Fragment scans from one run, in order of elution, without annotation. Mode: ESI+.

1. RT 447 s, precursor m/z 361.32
strong (>30%): 235.13 274.19 361.24
medium (5-30%): 223.13 229.21 236.13 267.16 273.18 275.19 303.18 315.20 316.20 343.22 361.18

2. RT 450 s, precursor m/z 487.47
strong (>30%): 487.36
medium (5-30%): 211.20 273.19 280.09 290.12 306.04 309.32 342.16 356.15 358.75 365.15 419.19 421.15 431.28

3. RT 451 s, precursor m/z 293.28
strong (>30%): 293.21
medium (5-30%): 68.51 158.97 160.13 161.14 168.05 251.20 252.20 273.22 274.22 277.20 291.16 291.19 293.24

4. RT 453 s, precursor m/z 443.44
strong (>30%): 443.33
medium (5-30%): 135.05 149.13 205.97 263.02 270.89 372.04 375.20 375.24 394.24 402.16 402.53 403.14 441.28

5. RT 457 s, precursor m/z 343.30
strong (>30%): 343.22
medium (5-30%): 197.97 259.18 259.57 264.23 273.18 274.18 286.18 303.18 311.64 321.82 328.23 341.30 343.15

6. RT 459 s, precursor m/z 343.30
strong (>30%): 343.22
medium (5-30%): 196.11 273.18
weak (<5%): 113.97 116.11 140.14 238.13 271.39 273.13 285.15 301.47 319.33 322.23 341.26

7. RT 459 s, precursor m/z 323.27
strong (>30%): 323.19
medium (5-30%): 103.96 153.09 161.13 183.12 186.20 198.14 219.17 245.08 257.20 277.22 281.18 321.09 321.24

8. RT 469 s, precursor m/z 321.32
strong (>30%): 321.24
medium (5-30%): 120.09 142.02 172.11 173.06 223.95 261.71 262.15 279.12 290.18 301.22
weak (<5%): 321.33

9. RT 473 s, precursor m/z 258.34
strong (>30%): 258.28
medium (5-30%): 147.13 227.15 256.26 256.30
weak (<5%): 119.08 168.96 189.16 191.17 193.16 207.59 223.59 230.41 256.19

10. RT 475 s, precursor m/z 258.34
strong (>30%): 258.28
medium (5-30%): 123.08 130.92 137.10 169.13 177.11 179.01 202.62 204.14 227.00 256.11 256.26 256.30 258.22

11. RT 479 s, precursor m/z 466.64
strong (>30%): 466.54
medium (5-30%): 90.98 132.98 260.93 281.05 348.71 390.37 404.44 449.42 464.29 466.59 466.84
weak (<5%): 147.05 418.81

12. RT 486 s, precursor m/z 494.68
strong (>30%): 494.56
medium (5-30%): 50.85 175.11 208.14 226.95 288.93 292.95 293.89 359.25 373.17 441.42 456.16 492.29 494.64

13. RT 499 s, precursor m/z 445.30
strong (>30%): 445.19
medium (5-30%): 95.09 159.08 195.08 198.96 272.17 338.35 379.22 383.02 386.00 406.26 437.81 442.29 443.34

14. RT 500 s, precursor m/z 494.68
strong (>30%): 494.56
medium (5-30%): 226.94 242.28 270.31
weak (<5%): 158.96 288.92 308.23 333.08 360.26 362.93 366.15 381.30 472.92 494.40

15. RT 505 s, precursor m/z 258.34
strong (>30%): 258.28
medium (5-30%): 117.54 122.06 127.15 129.09 141.05 146.05 175.15 207.17 219.11 219.14 220.21 256.26 256.29

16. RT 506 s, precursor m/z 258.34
strong (>30%): 256.26 258.28
medium (5-30%): 105.07 123.87 123.96 145.96 167.09 181.12 195.15 195.92 201.18 236.12 236.14 241.87

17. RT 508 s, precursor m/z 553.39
strong (>30%): 553.26
medium (5-30%): 177.13 211.06 220.93 263.16 294.93 410.83 419.19 530.85 550.39 550.63 551.37 551.63 553.37

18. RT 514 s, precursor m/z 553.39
strong (>30%): 301.21 553.26
medium (5-30%): 81.69 109.10 295.19 302.21 313.20 314.21 319.22 422.86 490.86 550.62 551.63 553.32

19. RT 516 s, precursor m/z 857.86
strong (>30%): 301.21 857.65
medium (5-30%): 120.39 132.82 184.89 213.10 217.32 302.21 303.22 319.25 441.32 456.22 579.44 718.91

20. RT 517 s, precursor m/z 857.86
strong (>30%): 301.21 302.21 857.65
medium (5-30%): 166.06 217.06 303.11 367.30 405.28 495.61 579.43 603.52 787.66 853.64 855.63

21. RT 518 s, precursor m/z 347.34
strong (>30%): 347.26
medium (5-30%): 301.21 345.24
weak (<5%): 94.07 97.97 122.06 192.95 221.04 302.21 303.75 317.16 335.10 345.09 345.21

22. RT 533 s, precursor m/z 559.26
strong (>30%): 301.21
medium (5-30%): 149.06 164.16 277.16 288.13 288.92 292.26 302.22 392.38 408.83 513.14 556.36 559.13 559.40

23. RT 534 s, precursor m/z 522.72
strong (>30%): 522.60
medium (5-30%): 520.59
weak (<5%): 165.13 218.10 218.92 244.11 362.27 407.25 415.14 475.06 502.47 505.37 522.34 522.69

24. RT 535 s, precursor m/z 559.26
strong (>30%): 301.21 302.21
medium (5-30%): 133.10 216.91 220.94 253.15 275.24 291.19 292.26 303.25 311.10 371.23 559.13 559.37

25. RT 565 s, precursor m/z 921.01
strong (>30%): 186.11 191.45 226.95 262.05 305.97 357.16 517.03 545.13 587.16 630.87 785.84 786.65 828.93 919.11

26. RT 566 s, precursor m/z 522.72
strong (>30%): 522.60
medium (5-30%): 520.58
weak (<5%): 182.89 225.19 270.31 320.87 337.87 385.24 434.90 492.92 510.52 518.32 522.53 523.07

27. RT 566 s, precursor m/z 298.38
strong (>30%): 256.26 257.27
medium (5-30%): 167.42 274.88 298.31
weak (<5%): 59.08 62.63 98.09 100.33 138.94 202.03 258.27 296.19

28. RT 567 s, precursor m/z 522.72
strong (>30%): 522.60
medium (5-30%): 520.58
weak (<5%): 185.14 203.91 242.28 243.75 270.29 270.31 383.71 385.25 386.90 479.26 519.82 520.44

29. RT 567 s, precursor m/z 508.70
strong (>30%): 508.58
medium (5-30%): 167.57 184.89 247.06 256.26 270.31 270.99 304.89 310.32 366.34
weak (<5%): 284.29 284.34 307.89 464.52

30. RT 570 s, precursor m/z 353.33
strong (>30%): 353.25
medium (5-30%): 160.13 184.07 226.95 288.92 331.31 351.29
weak (<5%): 243.87 268.98 273.18 303.18 316.90 332.30 335.22

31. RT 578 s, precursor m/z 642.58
strong (>30%): 642.42 642.92
medium (5-30%): 140.15 226.95 288.93 358.30 442.87 592.87 639.41 639.94 640.43 640.58 640.90 640.94

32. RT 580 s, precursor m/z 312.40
strong (>30%): 312.33
medium (5-30%): 88.08 89.08 150.59 158.96 185.01 206.66 217.15 220.85 222.14 235.13 269.24 310.14 310.30

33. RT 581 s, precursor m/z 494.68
strong (>30%): 494.57
weak (<5%): 86.92 185.01 226.95 242.28 270.31 289.14 294.94 300.55 301.73 416.25 459.32 486.59 492.56

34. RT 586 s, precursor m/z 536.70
strong (>30%): 279.23
medium (5-30%): 280.23 281.24 536.57
weak (<5%): 284.29

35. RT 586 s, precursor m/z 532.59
strong (>30%): 279.23
medium (5-30%): 226.95 280.23 297.24 313.21 529.37
weak (<5%): 227.96 298.25 318.79 362.93 404.84

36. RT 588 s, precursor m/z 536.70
strong (>30%): 279.23 536.57
medium (5-30%): 93.53 200.95 220.93 254.29 265.96 280.23 281.23 299.34 534.83
weak (<5%): 182.43 262.92 347.36

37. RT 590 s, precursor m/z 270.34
strong (>30%): 270.28
medium (5-30%): 139.17 221.70 253.27 270.32
weak (<5%): 111.11 117.47 137.74 189.02 195.94 198.13 200.96 233.99 270.13

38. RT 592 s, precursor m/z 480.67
strong (>30%): 480.55
medium (5-30%): 214.16 226.95 228.26 256.31 310.65 371.15 468.80
weak (<5%): 162.95 229.64 298.80 304.89 347.80 415.28

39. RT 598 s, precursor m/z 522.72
strong (>30%): 522.60
medium (5-30%): 520.58
weak (<5%): 184.88 185.14 250.03 270.28 301.21 320.87 339.21 389.85 405.35 454.87 455.15 492.38

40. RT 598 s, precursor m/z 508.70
strong (>30%): 508.58
medium (5-30%): 142.13 238.95 253.28 256.30 257.31 257.59 306.89 308.33 318.80 453.77 506.30 506.57 508.35

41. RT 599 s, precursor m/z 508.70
strong (>30%): 508.58
medium (5-30%): 256.26 256.30 284.29 476.09 507.14
weak (<5%): 140.07 184.90 212.23 229.22 345.12 475.29 483.83 509.04

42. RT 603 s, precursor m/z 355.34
strong (>30%): 355.26
medium (5-30%): 184.08 278.27 283.18 288.92 315.10 353.27
weak (<5%): 129.09 179.06 183.05 207.89 276.26 289.15 355.21

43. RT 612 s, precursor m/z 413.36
strong (>30%): 413.27
medium (5-30%): 242.00 301.14 302.14 345.78 371.16 392.40 410.47 411.30 411.48
weak (<5%): 166.80 219.06 344.21 389.30

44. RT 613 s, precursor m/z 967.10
strong (>30%): 494.56 495.30 495.57
medium (5-30%): 158.97 226.95 457.85 492.56 496.30 496.54 496.58 497.30 685.43 714.33 966.88

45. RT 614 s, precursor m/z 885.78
strong (>30%): 413.27 494.56 495.30 495.57 496.30
medium (5-30%): 158.97 226.95 301.15 414.27 415.27 496.58 497.31 498.91 885.58

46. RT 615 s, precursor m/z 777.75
strong (>30%): 777.57
medium (5-30%): 111.12 190.12 226.95 243.17 255.16 283.45 287.14 339.14 403.63 413.29 605.86 706.63 774.87

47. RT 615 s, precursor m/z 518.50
strong (>30%): 229.09 361.19 362.20 367.15 451.37 452.38 453.38 473.32 481.33 486.29 515.94 516.50 518.40 518.56

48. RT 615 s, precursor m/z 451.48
strong (>30%): 451.38
medium (5-30%): 177.12 337.17 358.96 386.89 405.23 413.27 425.18 449.21
weak (<5%): 216.92 337.28 372.82 448.39 449.31

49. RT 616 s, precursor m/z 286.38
strong (>30%): 286.31
medium (5-30%): 126.97 133.00 170.05 171.02 184.88 219.99 227.17 247.06 268.30 269.30 273.85 284.30 284.33

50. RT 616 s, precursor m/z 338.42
strong (>30%): 338.34
medium (5-30%): 46.63 140.12 154.14 157.79 171.17 240.23 274.79 296.33 298.31 303.31 304.31 319.83 321.32

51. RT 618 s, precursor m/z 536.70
strong (>30%): 536.58
medium (5-30%): 226.95 268.29 284.29 318.79 344.04 387.21 471.79 494.52 495.30 496.30 533.29 534.57 536.52

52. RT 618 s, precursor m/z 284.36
strong (>30%): 284.30
weak (<5%): 59.93 61.00 95.61 103.19 106.23 115.08 216.93 231.55 232.14 234.55 253.91 266.28 284.41

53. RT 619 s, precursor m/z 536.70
strong (>30%): 536.58
medium (5-30%): 212.22 226.95 267.97 270.32 284.30 284.34 300.96 404.23 453.78 495.30 496.31 534.33 534.60

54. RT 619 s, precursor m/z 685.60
strong (>30%): 685.43
medium (5-30%): 129.99 155.11 158.97 226.96 254.13 255.24 268.05 282.28 300.29 320.86 415.80 683.24 683.43

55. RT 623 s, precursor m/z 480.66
strong (>30%): 480.55
weak (<5%): 226.96 241.27 256.29 260.10 273.18 280.90 312.32 329.17 333.70 371.16 413.26 478.35 480.65

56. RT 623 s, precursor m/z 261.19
strong (>30%): 261.13
medium (5-30%): 107.35 135.04 157.09 162.01 163.12 179.18 190.98 204.57 233.10 248.63 258.06 259.12 259.28

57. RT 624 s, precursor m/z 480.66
strong (>30%): 480.55
weak (<5%): 184.88 225.27 226.25 226.95 256.28 283.26 415.32 418.26 441.30 477.49 478.36 480.35 480.74

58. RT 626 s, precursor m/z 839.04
strong (>30%): 226.95 430.91 566.89 702.86
medium (5-30%): 158.97 184.07 184.89 327.25 362.92 381.46 495.56 567.89 634.87 770.86

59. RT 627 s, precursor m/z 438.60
strong (>30%): 438.50
medium (5-30%): 200.95 226.95 254.88 257.27 283.74 301.17 331.87 371.16 395.35 406.21 431.56 436.48

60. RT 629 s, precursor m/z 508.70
strong (>30%): 508.58
medium (5-30%): 226.95
weak (<5%): 147.79 158.96 252.88 255.29 256.30 262.37 270.31 284.31 285.84 442.86 492.58 506.56

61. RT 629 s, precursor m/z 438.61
strong (>30%): 438.50
medium (5-30%): 301.18 371.16 436.21 438.24
weak (<5%): 153.06 226.96 233.11 289.11 298.15 321.89 419.39 436.37 436.99

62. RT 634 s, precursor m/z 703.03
strong (>30%): 158.96 226.95 430.91 498.89
medium (5-30%): 362.93 401.93 430.97 494.56 554.73 566.88 567.90 698.96 699.51 701.39

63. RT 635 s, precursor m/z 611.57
strong (>30%): 611.42 611.92
weak (<5%): 226.95 246.09 272.70 359.77 404.92 407.03 409.92 478.76 509.33 601.44 609.43 611.74

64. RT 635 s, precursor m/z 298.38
strong (>30%): 298.31
medium (5-30%): 184.89
weak (<5%): 108.31 133.08 151.14 158.96 167.14 205.19 208.18 251.25 252.88 257.25 265.25 298.24

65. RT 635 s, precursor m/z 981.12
strong (>30%): 226.95 494.57 495.57
medium (5-30%): 158.97 197.97 253.04 362.92 370.78 488.72 495.73 707.02 744.54 840.83 845.90

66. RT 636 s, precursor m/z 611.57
strong (>30%): 611.42 611.92
medium (5-30%): 336.93 404.91
weak (<5%): 111.11 175.94 330.22 343.02 359.76 405.94 546.35 608.95 609.46 611.78

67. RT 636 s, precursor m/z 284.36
strong (>30%): 284.29
weak (<5%): 123.44 177.23 192.88 203.11 208.87 212.15 236.89 243.88 264.98 267.29 268.29 282.63 284.10

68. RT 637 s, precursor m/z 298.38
strong (>30%): 298.31
medium (5-30%): 52.64 85.76 128.73 133.09 152.61 164.92 184.89 186.89 189.59 224.26 233.19 265.25 298.27

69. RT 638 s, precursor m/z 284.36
strong (>30%): 284.30
weak (<5%): 91.91 106.78 139.19 158.96 222.05 229.23 241.23 250.83 253.29 257.82 266.28 268.30 282.23

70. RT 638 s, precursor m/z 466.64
strong (>30%): 466.53
medium (5-30%): 226.95 464.52 466.82
weak (<5%): 184.88 186.22 265.09 270.31 307.27 370.32 397.24 463.29 466.32 466.36

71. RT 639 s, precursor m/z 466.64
strong (>30%): 466.53
medium (5-30%): 226.95 463.77 466.32
weak (<5%): 73.70 181.15 185.21 250.11 264.93 332.83 463.06 463.23 464.31 466.83

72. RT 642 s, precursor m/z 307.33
strong (>30%): 305.16 307.15 307.26
medium (5-30%): 91.98 138.91 158.07 162.78 172.98 200.86 281.76 284.96 294.13 305.25 307.23

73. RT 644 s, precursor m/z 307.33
strong (>30%): 305.16 307.26
medium (5-30%): 68.29 113.89 177.08 219.89 221.06 228.10 238.90 247.13 304.18 304.29 305.21 307.15

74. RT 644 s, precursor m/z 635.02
strong (>30%): 226.95 362.93 430.91
medium (5-30%): 158.96 227.96 230.09 361.45 363.93 401.93 431.92 498.90 566.89 633.42 633.48

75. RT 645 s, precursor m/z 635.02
strong (>30%): 158.96 226.95 362.93 430.91 498.90
medium (5-30%): 147.08 227.96 227.98 294.94 431.91 432.91 566.89 633.42 633.46

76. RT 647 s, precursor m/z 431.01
strong (>30%): 226.95
medium (5-30%): 158.97 226.84 429.25 429.31
weak (<5%): 184.89 252.88 268.89 329.23 428.37 431.18

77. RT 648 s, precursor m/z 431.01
strong (>30%): 158.96 226.95
medium (5-30%): 88.62 152.69 184.89 226.62 252.88 296.89 320.86 362.93 392.11 408.87 429.32 429.35

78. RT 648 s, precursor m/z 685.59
strong (>30%): 685.44
medium (5-30%): 216.92 226.95 239.10 263.12 284.81 300.29 311.97 362.92 407.91 455.14 507.27 667.61 683.42

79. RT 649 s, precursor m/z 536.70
strong (>30%): 536.58
medium (5-30%): 186.89 230.95 284.29 285.29 471.80
weak (<5%): 155.18 262.86 265.96 441.29 453.77 520.50 520.55 534.59

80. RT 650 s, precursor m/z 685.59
strong (>30%): 685.43
medium (5-30%): 226.95 460.40 683.43
weak (<5%): 158.99 235.12 255.90 271.07 415.89 494.65 549.84 617.52 666.94 675.09

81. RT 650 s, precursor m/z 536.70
strong (>30%): 536.58
medium (5-30%): 173.13 252.88 255.31 284.29 336.92 389.94 433.26 441.30 453.79 464.63 512.35 520.58 534.97

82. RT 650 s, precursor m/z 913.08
strong (>30%): 494.57 495.57
medium (5-30%): 144.01 226.95 306.91 418.85 495.64 496.56 600.23 646.65 734.79 756.29 909.65 910.64

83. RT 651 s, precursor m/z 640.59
strong (>30%): 640.44 640.94
medium (5-30%): 214.17 218.90 226.95 256.24 336.93 371.16 422.35 430.91 472.93 498.89 638.39 638.98

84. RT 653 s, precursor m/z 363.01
strong (>30%): 158.96 226.95
medium (5-30%): 156.99 159.96 252.87 360.32 361.24 363.24
weak (<5%): 74.35 146.01 217.04 320.86 360.38 362.69

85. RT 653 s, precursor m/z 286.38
strong (>30%): 284.30 286.31
medium (5-30%): 69.08 83.90 97.10 215.88 220.93 221.22 226.95 231.10 253.28 257.25 283.66 286.07

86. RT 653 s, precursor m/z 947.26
strong (>30%): 494.56 495.57
medium (5-30%): 141.02 158.97 226.95 265.96 323.16 362.93 433.31 496.57 522.59 676.88 885.82 944.99

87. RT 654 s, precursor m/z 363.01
strong (>30%): 158.96 226.95
medium (5-30%): 158.62 184.89 203.13 229.96 360.20 360.32 361.24 363.16 363.25 363.34
weak (<5%): 202.91 320.87

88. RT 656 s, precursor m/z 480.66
strong (>30%): 480.55
medium (5-30%): 441.30
weak (<5%): 64.12 139.09 139.15 226.96 256.30 337.15 347.13 367.33 425.53 442.30 480.70 480.93

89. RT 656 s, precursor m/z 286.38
strong (>30%): 257.25 284.29 286.31
medium (5-30%): 96.10 111.12 159.08 186.08 221.23 245.86 258.25 259.25 275.26 286.14 286.39

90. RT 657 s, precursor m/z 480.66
strong (>30%): 480.55
medium (5-30%): 441.30
weak (<5%): 125.08 127.15 128.05 242.29 258.29 286.31 300.71 386.23 442.30 452.01 477.31 480.35

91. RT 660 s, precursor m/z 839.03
strong (>30%): 226.95
medium (5-30%): 73.91 158.97 362.93 430.91 433.97 459.83 498.90 566.89 568.90 634.88 666.84 702.86 770.86

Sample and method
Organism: Cyanobacteria
Acquired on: maXis
Study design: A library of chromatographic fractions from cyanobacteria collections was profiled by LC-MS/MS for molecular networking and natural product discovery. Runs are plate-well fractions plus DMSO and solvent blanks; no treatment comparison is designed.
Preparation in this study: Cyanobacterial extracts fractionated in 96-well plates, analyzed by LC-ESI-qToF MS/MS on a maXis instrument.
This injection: method: LC-ESI-qToF MS/MS, maXis
Data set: Cyanobacteria
Accession: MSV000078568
